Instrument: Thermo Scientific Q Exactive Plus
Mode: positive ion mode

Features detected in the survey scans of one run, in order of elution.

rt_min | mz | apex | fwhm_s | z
11.23 | 535.327 | 8.3e5 | 2 | -
11.23 | 656.014 | 7.8e5 | 3 | -
11.23 | 632.194 | 7.6e5 | 4 | -
11.23 | 640.999 | 7.1e5 | 4 | -
11.23 | 502.287 | 7.1e5 | 4 | 3
11.23 | 655.612 | 7.0e5 | 3 | -
11.23 | 632.395 | 5.9e5 | 4 | -
11.23 | 538.165 | 5.4e5 | 2 | -
11.23 | 652.608 | 5.3e5 | 3 | -
11.23 | 546.847 | 5.3e5 | 3 | -
11.23 | 496.611 | 5.0e5 | 4 | -
11.23 | 488.947 | 5.0e5 | 6 | 3
11.23 | 642.192 | 4.5e5 | 3 | -
11.23 | 849.491 | 4.4e5 | 3 | 2
11.24 | 469.352 | 2.4e6 | 3 | -
11.24 | 442.337 | 2.2e6 | 10 | 1
11.24 | 556.854 | 1.8e6 | 3 | -
11.24 | 556.687 | 1.3e6 | 3 | 3
11.24 | 664.618 | 9.3e5 | 2 | -
11.24 | 664.819 | 7.9e5 | 3 | -
11.24 | 624.139 | 6.1e5 | 3 | -
11.24 | 468.213 | 5.4e5 | 5 | -
11.24 | 554.017 | 5.2e5 | 2 | 3
11.24 | 542.665 | 5.2e5 | 2 | -
11.24 | 664.417 | 5.1e5 | 2 | -
11.24 | 548.340 | 4.4e5 | 2 | -
11.24 | 551.179 | 4.4e5 | 2 | 2
11.25 | 587.014 | 3.1e6 | 3 | 3
11.25 | 528.313 | 1.9e6 | 4 | 3
11.25 | 564.192 | 1.8e6 | 3 | -
11.25 | 564.360 | 1.5e6 | 3 | -
11.25 | 581.339 | 1.2e6 | 3 | 3
11.25 | 575.663 | 1.0e6 | 4 | 3
11.25 | 522.638 | 9.0e5 | 3 | 3
11.25 | 569.988 | 7.2e5 | 4 | 3
11.25 | 564.025 | 7.1e5 | 3 | 2
11.25 | 516.962 | 6.3e5 | 6 | 3
11.25 | 503.622 | 6.2e5 | 5 | 3
11.25 | 635.146 | 5.3e5 | 2 | -
11.25 | 555.679 | 5.2e5 | 2 | -
11.25 | 635.396 | 4.9e5 | 3 | -
11.25 | 649.804 | 4.7e5 | 3 | -
11.27 | 571.530 | 1.3e6 | 3 | 3
11.27 | 568.692 | 8.5e5 | 3 | -
11.27 | 571.363 | 8.2e5 | 3 | 3
11.27 | 560.179 | 5.4e5 | 3 | -
11.28 | 601.690 | 3.1e6 | 3 | 3
11.28 | 542.988 | 1.9e6 | 4 | 3
11.28 | 578.868 | 1.8e6 | 3 | -
11.28 | 424.305 | 1.7e6 | 4 | -
11.28 | 586.205 | 1.5e6 | 3 | -
11.28 | 425.310 | 1.1e6 | 9 | 1
11.28 | 596.014 | 1.0e6 | 3 | 3
11.28 | 590.339 | 9.6e5 | 3 | 3
11.28 | 578.700 | 9.5e5 | 3 | 3
11.28 | 586.038 | 9.5e5 | 2 | 3
11.28 | 584.664 | 8.3e5 | 3 | 3
11.28 | 537.313 | 7.1e5 | 4 | 3
11.28 | 518.298 | 6.9e5 | 6 | 3
11.28 | 576.196 | 6.7e5 | 4 | -
11.28 | 583.535 | 6.4e5 | 3 | -
11.28 | 531.972 | 6.1e5 | 3 | -
11.28 | 566.523 | 5.6e5 | 3 | -
11.28 | 576.029 | 5.3e5 | 3 | -
11.28 | 573.192 | 4.6e5 | 3 | -
11.28 | 564.845 | 4.4e5 | 2 | -
11.29 | 616.365 | 2.9e6 | 4 | 3
11.29 | 593.543 | 1.4e6 | 3 | -
11.29 | 610.690 | 1.0e6 | 3 | 3
11.29 | 371.258 | 9.8e5 | 4 | -
11.29 | 593.376 | 9.1e5 | 6 | 3
11.29 | 605.014 | 9.0e5 | 4 | 3
11.29 | 599.338 | 6.8e5 | 4 | -
11.29 | 590.705 | 6.4e5 | 2 | -
11.29 | 573.860 | 5.4e5 | 3 | -
11.29 | 529.334 | 4.7e5 | 3 | -
11.29 | 574.028 | 4.4e5 | 3 | -
11.31 | 557.664 | 1.9e6 | 4 | -
11.31 | 348.274 | 1.4e6 | 4 | -
11.31 | 608.218 | 1.3e6 | 3 | -
11.31 | 600.881 | 1.2e6 | 3 | 3
11.31 | 600.714 | 9.0e5 | 3 | 3
11.31 | 608.051 | 7.6e5 | 4 | 3
11.31 | 558.332 | 7.6e5 | 4 | -
11.31 | 546.313 | 7.1e5 | 5 | -
11.31 | 538.139 | 5.7e5 | 3 | -
11.31 | 295.227 | 5.2e5 | 5 | -
11.31 | 581.198 | 4.6e5 | 3 | -
11.31 | 587.286 | 4.3e5 | 3 | -
11.32 | 631.041 | 2.5e6 | 3 | 3
11.32 | 615.724 | 1.4e6 | 2 | -
11.32 | 615.556 | 1.3e6 | 3 | -
11.32 | 625.365 | 9.4e5 | 3 | 3
11.32 | 573.008 | 8.8e5 | 4 | -
11.32 | 619.690 | 8.4e5 | 4 | 3
11.32 | 532.973 | 8.3e5 | 5 | -
11.32 | 614.014 | 6.4e5 | 4 | 3
11.33 | 645.716 | 2.6e6 | 4 | 3
11.33 | 373.274 | 2.3e6 | 3 | -
11.33 | 572.339 | 1.9e6 | 4 | -
11.33 | 623.061 | 1.1e6 | 3 | -
11.33 | 630.399 | 9.7e5 | 2 | -
11.33 | 622.894 | 9.6e5 | 3 | -
11.33 | 630.231 | 9.2e5 | 2 | -
11.33 | 547.648 | 8.8e5 | 5 | 3
11.33 | 640.040 | 8.0e5 | 4 | 3
11.33 | 634.700 | 7.7e5 | 3 | 3
11.33 | 560.989 | 7.5e5 | 4 | -
11.33 | 628.690 | 7.2e5 | 3 | 3
11.33 | 456.317 | 4.8e5 | 10 | -
11.35 | 587.015 | 1.8e6 | 4 | -
11.35 | 405.264 | 1.7e6 | 4 | 1
11.35 | 562.324 | 7.6e5 | 5 | 3
11.35 | 637.736 | 7.3e5 | 3 | -
11.35 | 637.569 | 7.2e5 | 3 | -
11.35 | 645.075 | 6.8e5 | 2 | -
11.35 | 403.102 | 6.7e5 | 4 | -
11.35 | 422.290 | 5.2e5 | 3 | -
11.36 | 660.391 | 2.4e6 | 3 | 3
11.36 | 368.264 | 8.2e5 | 8 | 1
11.36 | 538.338 | 8.0e5 | 3 | -
11.36 | 654.716 | 7.9e5 | 3 | 3
11.36 | 643.364 | 7.6e5 | 3 | 3
11.36 | 574.366 | 6.3e5 | 5 | -
11.36 | 574.651 | 5.7e5 | 5 | -
11.36 | 649.041 | 5.7e5 | 7 | 3
11.36 | 573.361 | 5.1e5 | 7 | -
11.36 | 574.510 | 4.6e5 | 4 | -
11.37 | 675.067 | 1.8e6 | 4 | 3
11.37 | 576.999 | 7.7e5 | 10 | 3
11.37 | 669.392 | 6.2e5 | 6 | 3
11.37 | 580.512 | 5.5e5 | 3 | -
11.37 | 586.802 | 5.3e5 | 3 | -
11.37 | 663.716 | 5.2e5 | 4 | 3
11.37 | 395.290 | 4.8e5 | 5 | -
11.37 | 658.040 | 4.4e5 | 6 | 3
11.39 | 689.742 | 2.4e6 | 4 | 3
11.39 | 586.944 | 7.7e5 | 4 | -
11.39 | 599.671 | 7.4e5 | 3 | -
11.39 | 684.067 | 7.3e5 | 3 | 3
11.39 | 580.656 | 5.8e5 | 5 | -
11.39 | 678.391 | 5.8e5 | 3 | 3
11.39 | 611.027 | 5.7e5 | 3 | -
11.39 | 672.716 | 5.2e5 | 3 | 3
11.40 | 704.418 | 1.9e6 | 4 | 3
11.40 | 591.675 | 1.1e6 | 5 | 3
11.40 | 665.051 | 8.5e5 | 7 | 3
11.40 | 331.081 | 6.7e5 | 4 | -
11.40 | 698.743 | 5.8e5 | 4 | 3
11.40 | 599.380 | 5.1e5 | 3 | -
11.40 | 693.067 | 4.8e5 | 4 | 3
11.40 | 617.388 | 4.7e5 | 6 | -
11.40 | 687.388 | 4.5e5 | 7 | 3
11.41 | 607.313 | 4.1e6 | 3 | 1
11.41 | 543.829 | 1.9e6 | 6 | 2
11.41 | 544.079 | 1.8e6 | 6 | -
11.41 | 304.160 | 1.7e6 | 3 | 2
11.41 | 719.093 | 1.4e6 | 4 | 3
11.41 | 606.350 | 1.2e6 | 4 | 3
11.41 | 679.727 | 8.2e5 | 6 | 3
11.41 | 634.366 | 7.8e5 | 3 | -
11.41 | 488.796 | 6.6e5 | 3 | -
11.41 | 531.310 | 6.1e5 | 6 | -
11.41 | 531.059 | 5.5e5 | 6 | -
11.41 | 544.580 | 5.4e5 | 6 | -
11.41 | 626.192 | 5.2e5 | 3 | -
11.41 | 624.683 | 5.0e5 | 5 | -
11.41 | 707.743 | 4.9e5 | 3 | 3
11.41 | 713.417 | 4.7e5 | 3 | 3
11.43 | 555.086 | 2.8e6 | 3 | -
11.43 | 566.093 | 2.6e6 | 6 | -
11.43 | 554.835 | 2.3e6 | 6 | 2
11.43 | 733.769 | 1.5e6 | 3 | 3
11.43 | 237.076 | 1.0e6 | 5 | -
11.43 | 621.025 | 9.7e5 | 8 | 3
11.43 | 500.054 | 9.2e5 | 3 | -
11.43 | 694.402 | 9.1e5 | 6 | 3
11.43 | 635.700 | 8.6e5 | 7 | 3
11.43 | 566.594 | 8.0e5 | 6 | -
11.43 | 538.059 | 7.3e5 | 6 | -
11.43 | 550.829 | 7.3e5 | 3 | -
11.43 | 542.316 | 7.2e5 | 6 | -
11.43 | 385.091 | 5.5e5 | 3 | -
11.43 | 546.573 | 5.2e5 | 3 | -
11.43 | 537.808 | 5.2e5 | 6 | -
11.43 | 734.771 | 4.6e5 | 3 | -
11.43 | 562.088 | 4.5e5 | 6 | -
11.43 | 728.093 | 4.3e5 | 2 | 3
11.44 | 577.099 | 2.4e6 | 6 | -
11.44 | 565.842 | 2.3e6 | 7 | 2
11.44 | 510.809 | 1.2e6 | 3 | 2
11.44 | 511.060 | 1.2e6 | 3 | -
11.44 | 748.444 | 8.5e5 | 4 | 3
11.44 | 650.376 | 7.9e5 | 7 | 3
11.44 | 564.329 | 7.2e5 | 6 | -
11.44 | 553.322 | 6.6e5 | 6 | 2
11.44 | 553.573 | 5.6e5 | 6 | -
11.44 | 709.078 | 5.5e5 | 6 | 3
11.44 | 399.326 | 4.4e5 | 3 | -
11.44 | 549.317 | 4.4e5 | 6 | -
11.45 | 588.106 | 3.0e6 | 6 | -
11.45 | 587.855 | 2.2e6 | 6 | 2
11.45 | 576.848 | 2.0e6 | 6 | 2
11.45 | 533.073 | 1.4e6 | 4 | 2
11.45 | 522.066 | 1.4e6 | 4 | -
11.45 | 521.816 | 1.3e6 | 4 | 2
11.45 | 588.607 | 1.0e6 | 6 | -
11.45 | 575.336 | 8.9e5 | 6 | -
11.45 | 560.073 | 8.5e5 | 6 | 2
11.45 | 572.843 | 8.4e5 | 6 | -
11.45 | 577.600 | 7.7e5 | 6 | -
11.45 | 570.828 | 7.7e5 | 5 | 2
11.45 | 571.079 | 7.4e5 | 6 | -
11.45 | 763.119 | 7.3e5 | 3 | 3
11.45 | 559.821 | 6.4e5 | 6 | 2
11.45 | 564.078 | 6.4e5 | 6 | 2
11.45 | 509.296 | 6.2e5 | 3 | -
11.45 | 524.560 | 6.0e5 | 4 | -
11.45 | 568.586 | 6.0e5 | 6 | -
11.45 | 575.085 | 5.7e5 | 6 | 2
11.45 | 584.100 | 5.7e5 | 6 | -
11.45 | 528.565 | 5.6e5 | 6 | 2
11.45 | 517.559 | 5.5e5 | 4 | 2
11.45 | 258.161 | 4.9e5 | 4 | -
11.45 | 723.753 | 4.8e5 | 6 | 3
11.45 | 517.810 | 4.7e5 | 5 | -
11.45 | 515.796 | 4.4e5 | 6 | 2
11.45 | 524.309 | 4.4e5 | 5 | 2
11.45 | 520.052 | 4.3e5 | 3 | 1
11.47 | 599.112 | 2.2e6 | 6 | -
11.47 | 598.861 | 1.8e6 | 6 | 2
11.47 | 532.822 | 1.4e6 | 4 | 2
11.47 | 594.856 | 7.5e5 | 6 | -
11.47 | 586.342 | 7.5e5 | 6 | -
11.47 | 599.613 | 7.3e5 | 6 | -
11.47 | 582.086 | 6.4e5 | 6 | 2
11.47 | 590.347 | 6.2e5 | 6 | 2
11.47 | 581.834 | 6.1e5 | 5 | 2
11.47 | 539.572 | 6.0e5 | 3 | -
11.47 | 539.823 | 5.6e5 | 6 | -
11.47 | 520.303 | 5.4e5 | 3 | -
11.47 | 528.816 | 5.4e5 | 4 | -
11.47 | 777.795 | 5.2e5 | 4 | 3
11.47 | 535.567 | 4.7e5 | 6 | -
11.48 | 621.125 | 2.5e6 | 6 | 2
11.48 | 610.119 | 2.0e6 | 6 | 2
11.48 | 609.868 | 1.8e6 | 6 | -
11.48 | 597.098 | 7.0e5 | 5 | -
11.48 | 605.611 | 6.8e5 | 5 | -
11.48 | 550.578 | 5.6e5 | 6 | 2
11.48 | 612.360 | 5.4e5 | 4 | -
11.48 | 526.802 | 5.4e5 | 6 | -
11.48 | 592.841 | 5.1e5 | 6 | 2
11.48 | 546.322 | 5.0e5 | 6 | 2
11.48 | 525.311 | 4.8e5 | 5 | 2
11.48 | 542.065 | 4.8e5 | 6 | 2
11.49 | 632.131 | 1.9e6 | 6 | 2
11.49 | 620.874 | 1.7e6 | 6 | 2
11.49 | 631.881 | 1.6e6 | 6 | 2
11.49 | 604.098 | 7.4e5 | 5 | -
11.49 | 623.618 | 7.1e5 | 5 | -
11.49 | 619.362 | 7.0e5 | 6 | -
11.49 | 561.837 | 6.9e5 | 6 | -
11.49 | 547.323 | 6.8e5 | 6 | 2
11.49 | 634.624 | 6.5e5 | 4 | -
11.49 | 536.314 | 6.3e5 | 7 | 2
11.49 | 553.072 | 6.3e5 | 6 | 1
11.49 | 536.567 | 6.3e5 | 4 | -
11.49 | 603.847 | 6.3e5 | 6 | -
11.49 | 619.111 | 5.8e5 | 5 | -
11.49 | 525.561 | 5.7e5 | 4 | -
11.49 | 615.353 | 5.7e5 | 11 | -
11.49 | 557.580 | 5.6e5 | 6 | -
11.49 | 627.624 | 5.6e5 | 4 | 2
11.49 | 561.585 | 5.6e5 | 6 | -
11.49 | 549.066 | 5.6e5 | 8 | -
11.49 | 550.339 | 5.3e5 | 3 | -
11.49 | 568.334 | 5.3e5 | 6 | 2
11.49 | 548.815 | 5.2e5 | 6 | -
11.49 | 623.869 | 4.9e5 | 5 | -
11.49 | 616.617 | 4.6e5 | 4 | 2
11.51 | 665.151 | 2.1e6 | 5 | -
11.51 | 654.144 | 2.0e6 | 6 | 2
11.51 | 643.138 | 1.9e6 | 6 | 2
11.51 | 491.154 | 1.7e6 | 4 | -
11.51 | 513.136 | 1.6e6 | 2 | -
11.51 | 653.893 | 1.6e6 | 5 | 2
11.51 | 642.887 | 1.5e6 | 6 | 2
11.51 | 583.598 | 8.0e5 | 5 | -
11.51 | 547.574 | 8.0e5 | 4 | -
11.51 | 558.330 | 7.6e5 | 6 | 2
11.51 | 590.599 | 7.2e5 | 6 | -
11.51 | 638.882 | 7.2e5 | 4 | 2
11.51 | 583.849 | 7.0e5 | 5 | -
11.51 | 649.888 | 7.0e5 | 3 | -
11.51 | 630.368 | 6.5e5 | 6 | -
11.51 | 652.381 | 6.0e5 | 4 | -
11.51 | 579.593 | 5.9e5 | 6 | -
11.51 | 625.860 | 5.7e5 | 4 | 2
11.51 | 579.341 | 5.7e5 | 5 | 2
11.51 | 647.873 | 5.5e5 | 4 | -
11.51 | 641.373 | 5.3e5 | 4 | -
11.51 | 656.638 | 5.1e5 | 4 | -
11.51 | 652.130 | 5.0e5 | 5 | 2
11.51 | 630.117 | 4.6e5 | 4 | 2
11.52 | 508.181 | 2.1e6 | 4 | -
11.52 | 676.157 | 1.8e6 | 5 | -
11.52 | 610.369 | 1.4e6 | 6 | -
11.52 | 664.900 | 1.4e6 | 5 | 2
11.52 | 675.906 | 1.4e6 | 4 | 2
11.52 | 571.349 | 1.0e6 | 6 | -
11.52 | 569.336 | 8.3e5 | 7 | 2
11.52 | 558.581 | 7.7e5 | 3 | -
11.52 | 580.593 | 7.5e5 | 5 | -
11.52 | 586.091 | 7.4e5 | 6 | -
11.52 | 665.653 | 7.2e5 | 4 | -
11.52 | 676.659 | 7.1e5 | 5 | -
11.52 | 569.587 | 7.1e5 | 6 | -
11.52 | 637.117 | 7.0e5 | 5 | -
11.52 | 612.612 | 6.6e5 | 6 | -
11.52 | 608.355 | 6.2e5 | 5 | -
11.52 | 660.894 | 6.1e5 | 4 | -
11.52 | 601.605 | 5.7e5 | 6 | -
11.52 | 671.650 | 5.3e5 | 4 | 2
11.52 | 601.855 | 5.3e5 | 5 | -
11.52 | 659.131 | 5.3e5 | 3 | -
11.52 | 671.901 | 5.2e5 | 3 | -
11.52 | 667.644 | 4.9e5 | 3 | -
11.52 | 663.388 | 4.6e5 | 4 | -
11.52 | 667.393 | 4.4e5 | 3 | -
11.53 | 379.295 | 3.3e6 | 3 | 1
11.53 | 687.164 | 1.8e6 | 3 | 2
11.53 | 698.421 | 1.3e6 | 3 | -
11.53 | 698.170 | 1.2e6 | 4 | -
11.53 | 686.913 | 1.2e6 | 4 | 2
11.53 | 92.037 | 1.1e6 | 136 | -
11.53 | 591.600 | 1.0e6 | 6 | -
11.53 | 580.339 | 1.0e6 | 6 | 2
11.53 | 602.607 | 9.5e5 | 6 | -
11.53 | 627.875 | 8.7e5 | 4 | 2
11.53 | 646.633 | 8.3e5 | 5 | -
11.53 | 602.356 | 8.1e5 | 6 | 2
11.53 | 708.926 | 7.8e5 | 3 | 2
11.53 | 697.919 | 7.6e5 | 4 | -
11.53 | 608.104 | 6.9e5 | 5 | -
11.53 | 440.322 | 6.9e5 | 8 | -
11.53 | 626.111 | 6.6e5 | 5 | -
11.53 | 614.854 | 6.5e5 | 4 | -
11.53 | 615.105 | 6.3e5 | 5 | -
11.53 | 638.630 | 6.2e5 | 5 | -
11.53 | 682.907 | 6.0e5 | 4 | -
11.53 | 674.394 | 5.9e5 | 3 | -
11.53 | 619.612 | 5.9e5 | 4 | 2
11.53 | 623.367 | 5.7e5 | 5 | -
11.53 | 670.138 | 5.2e5 | 3 | -
11.53 | 669.886 | 5.2e5 | 3 | -
11.53 | 641.124 | 5.1e5 | 4 | 2
11.53 | 658.879 | 5.0e5 | 3 | 2
11.53 | 545.318 | 4.8e5 | 4 | -
11.53 | 648.125 | 4.6e5 | 4 | -
11.53 | 649.637 | 4.6e5 | 5 | -
11.53 | 674.644 | 4.3e5 | 3 | -
11.55 | 588.559 | 1.6e6 | 4 | -
11.55 | 412.284 | 1.5e6 | 3 | -
11.55 | 597.366 | 1.4e6 | 4 | -
11.55 | 579.754 | 1.3e6 | 4 | -
11.55 | 597.164 | 1.2e6 | 3 | -
11.55 | 709.177 | 1.2e6 | 3 | -
11.55 | 588.760 | 1.1e6 | 5 | -
11.55 | 571.149 | 1.1e6 | 4 | -
11.55 | 720.183 | 1.0e6 | 3 | -
11.55 | 579.955 | 1.0e6 | 5 | -
11.55 | 613.613 | 9.9e5 | 5 | -
11.55 | 624.620 | 9.6e5 | 5 | -
11.55 | 544.533 | 9.4e5 | 4 | -
11.55 | 591.351 | 9.0e5 | 7 | 1
11.55 | 570.748 | 8.7e5 | 4 | -
11.55 | 657.639 | 8.4e5 | 4 | -
11.55 | 624.367 | 8.3e5 | 6 | 2
11.55 | 588.961 | 8.1e5 | 3 | -
11.55 | 668.897 | 8.0e5 | 2 | -
11.55 | 613.362 | 8.0e5 | 6 | 2
11.55 | 742.197 | 8.0e5 | 3 | -
11.55 | 720.434 | 7.9e5 | 4 | -
11.55 | 535.728 | 7.9e5 | 4 | -
11.55 | 635.376 | 7.7e5 | 6 | 2
11.55 | 635.626 | 7.4e5 | 6 | 2
11.55 | 562.345 | 7.2e5 | 5 | -
11.55 | 668.645 | 7.2e5 | 4 | -
11.55 | 553.539 | 6.9e5 | 5 | -
11.55 | 679.652 | 6.7e5 | 4 | -
11.55 | 566.132 | 6.3e5 | 5 | -
11.55 | 580.156 | 6.2e5 | 4 | -
11.55 | 657.389 | 6.2e5 | 5 | 2
11.55 | 731.441 | 6.1e5 | 3 | -
11.55 | 636.866 | 5.7e5 | 4 | -
11.55 | 741.945 | 5.5e5 | 3 | 2
11.55 | 587.346 | 5.5e5 | 6 | -
11.55 | 690.658 | 5.3e5 | 3 | -
11.55 | 557.529 | 5.1e5 | 4 | -
